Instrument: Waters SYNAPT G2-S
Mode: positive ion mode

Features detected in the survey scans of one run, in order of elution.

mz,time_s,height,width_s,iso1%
429.9676,247,1.4e3,26,-
412.9562,247,1.2e3,26,-
391.1988,247,1.1e3,45,-
539.7232,247,9.4e2,26,-
511.2663,247,7.2e2,24,-
520.9316,250,6.4e3,21,93
579.2853,250,6.1e3,26,-
301.0972,250,5.2e3,42,-
434.7151,250,4.2e3,59,-
127.0327,250,3.8e3,42,-
412.7087,250,1.6e3,50,-
521.2795,250,1.4e3,34,-
383.2267,250,1.3e3,38,-
288.2027,250,1.3e3,114,-
518.2407,250,1.2e3,26,-
393.7206,250,1.1e3,24,-
381.2250,250,1.1e3,35,-
433.2224,250,8.3e2,33,-
638.3066,250,8.0e2,17,-
229.1546,255,3.4e3,29,-
586.2843,255,1.4e3,43,-
363.1982,255,1.3e3,38,-
568.2909,255,1.1e3,33,-
369.2231,255,1.1e3,76,-
493.0184,255,1.1e3,68,-
560.2875,255,1.0e3,29,-
551.2860,255,9.5e2,42,-
530.2694,255,7.5e2,26,-
401.2488,259,4.4e3,17,-
846.0917,259,3.1e3,52,33
413.0590,259,1.2e3,50,-
306.6570,259,1.2e3,17,-
208.9433,259,8.7e2,47,-
447.0006,259,7.9e2,29,-
130.0654,264,8.2e3,16,-
243.0441,264,8.1e3,16,-
475.1291,264,3.3e3,21,-
166.0860,264,1.5e3,29,-
477.2521,264,1.3e3,47,-
542.2719,264,1.1e3,47,-
439.5148,264,1.1e3,42,-
357.2131,264,9.6e2,26,-
434.2215,268,3.3e3,16,-
647.3202,268,2.3e3,12,-
614.3019,268,1.6e3,59,-
812.6148,268,1.3e3,26,-
647.1223,268,1.2e3,24,-
552.2759,268,1.1e3,33,-
245.0588,271,1.8e3,30,-
461.0809,276,3.8e3,59,-
451.2319,276,2.9e3,17,-
477.0462,276,2.2e3,68,-
639.3198,276,1.8e3,30,-
315.1095,276,1.7e3,59,-
285.0985,276,1.5e3,25,-
463.2577,276,1.1e3,26,-
529.3222,280,6.3e3,17,-
608.3033,280,5.1e3,25,-
639.1995,280,4.8e3,17,-
271.1164,280,3.3e3,17,-
420.0392,280,2.8e3,59,-
412.5568,280,2.6e3,59,-
593.8027,280,2.1e3,25,-
595.2980,280,2.0e3,37,-
502.2719,280,1.6e3,30,-
633.3004,280,1.5e3,21,-
578.9530,285,8.0e3,22,100
521.2627,285,7.0e3,38,-
479.0919,285,6.9e3,37,20
510.2313,285,4.3e3,25,-
444.2424,285,2.6e3,30,-
564.2920,285,2.5e3,35,-
478.7811,285,2.5e3,17,69
147.0768,285,1.5e3,101,-
628.3189,285,1.3e3,35,-
490.7469,289,2.3e3,33,-
589.3049,289,2.3e3,77,-
545.2827,289,1.4e3,46,-
501.0730,289,1.3e3,38,-
524.2566,289,9.9e2,42,-
530.6146,294,7.4e3,21,-
510.6074,294,5.7e3,12,-
383.2063,294,5.6e3,17,-
567.3093,294,5.1e3,21,-
421.2180,294,3.8e3,63,30
497.1137,294,3.5e3,21,-
537.2716,294,3.5e3,30,-
568.2914,294,2.5e3,68,-
511.2775,294,2.5e3,16,-
508.1028,294,2.3e3,21,-
519.2564,294,1.9e3,35,-
533.2600,294,1.4e3,30,-
675.3187,294,1.4e3,35,-
482.2515,294,1.3e3,56,-
489.2628,294,1.1e3,47,-
408.2327,294,1.0e3,26,-
116.0708,297,2.6e3,43,-
648.2951,297,2.3e3,30,-
415.2246,297,2.2e3,43,-
525.2794,297,2.1e3,35,-
